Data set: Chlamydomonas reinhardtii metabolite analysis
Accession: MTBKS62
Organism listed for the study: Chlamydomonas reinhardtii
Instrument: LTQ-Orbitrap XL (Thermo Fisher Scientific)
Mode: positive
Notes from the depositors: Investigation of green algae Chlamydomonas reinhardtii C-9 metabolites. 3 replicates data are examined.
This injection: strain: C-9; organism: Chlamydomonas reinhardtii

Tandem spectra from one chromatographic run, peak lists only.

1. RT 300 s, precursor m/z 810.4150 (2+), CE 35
   mass/charge          Abund
-----------------------------
     1222.6178             17
     1221.6132             24
     1166.5989             10
     1165.5957             28
     1164.5914             42
     1066.5260             10
     1065.5233             18
      994.4870              9
      788.4064             11
      787.9058             14
      737.8867              8
      737.3848             32
      736.8827             75
      736.3822            100
      722.8867             17
      722.3846             20
      680.8422             23
      680.3417             65
      679.8400             83
      666.8451              9
      666.3436             25
      665.8423             30

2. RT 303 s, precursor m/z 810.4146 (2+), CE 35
   mass/charge          Abund
-----------------------------
     1222.6179             13
     1221.6132             18
     1166.5989              7
     1165.5957             23
     1164.5917             36
     1066.5260              9
     1065.5232             15
      994.4859              7
      793.3931              7
      788.4063             11
      787.9051             16
      737.3849             27
      736.8828             72
      736.3823            100
      722.8862             15
      722.3846             18
      680.8423             21
      680.3418             57
      679.8401             75
      666.8459              8
      666.3434             21
      665.8424             26

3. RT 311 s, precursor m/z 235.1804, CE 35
   mass/charge          Abund
-----------------------------
       86.0964            100

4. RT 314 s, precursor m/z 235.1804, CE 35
   mass/charge          Abund
-----------------------------
       86.0964            100

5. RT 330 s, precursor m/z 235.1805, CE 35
   mass/charge          Abund
-----------------------------
       86.0964            100

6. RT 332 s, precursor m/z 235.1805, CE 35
   mass/charge          Abund
-----------------------------
       86.0964            100

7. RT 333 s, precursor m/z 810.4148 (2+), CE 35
   mass/charge          Abund
-----------------------------
     1222.6172             11
     1221.6135             15
     1166.5981              7
     1165.5957             20
     1164.5912             32
     1066.5267              8
     1065.5225             14
      994.4860              7
      793.3939              7
      788.4062             10
      787.9047             15
      737.3846             24
      736.8825             69
      736.3820            100
      722.8862             13
      722.3843             18
      680.8420             19
      680.3415             55
      679.8397             69
      666.8458              8
      666.3434             18
      665.8422             23

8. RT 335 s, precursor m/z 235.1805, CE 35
   mass/charge          Abund
-----------------------------
       86.0964            100

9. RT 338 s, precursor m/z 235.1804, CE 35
   mass/charge          Abund
-----------------------------
       86.0964            100

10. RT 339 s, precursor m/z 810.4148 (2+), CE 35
   mass/charge          Abund
-----------------------------
     1222.6173             14
     1221.6132             20
     1166.5980              9
     1165.5956             24
     1164.5913             38
     1066.5261              9
     1065.5229             15
      994.4861              9
      793.3933              7
      788.4067             11
      787.9044             14
      737.3845             27
      736.8825             71
      736.3821            100
      722.8862             15
      722.3843             19
      680.8420             22
      680.3416             61
      679.8399             77
      666.8458              9
      666.3435             22
      665.8423             27

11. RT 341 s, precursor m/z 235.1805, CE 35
   mass/charge          Abund
-----------------------------
       86.0964            100

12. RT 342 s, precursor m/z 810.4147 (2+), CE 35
   mass/charge          Abund
-----------------------------
     1222.6171             15
     1221.6132             22
     1166.5978              9
     1165.5955             26
     1164.5912             41
     1066.5265             10
     1065.5231             17
      994.4863              9
      788.4064             11
      787.9050             14
      737.8859              7
      737.3845             29
      736.8826             74
      736.3821            100
      722.8862             16
      722.3842             20
      680.8418             23
      680.3416             61
      679.8399             79
      666.8460              9
      666.3436             23
      665.8422             29
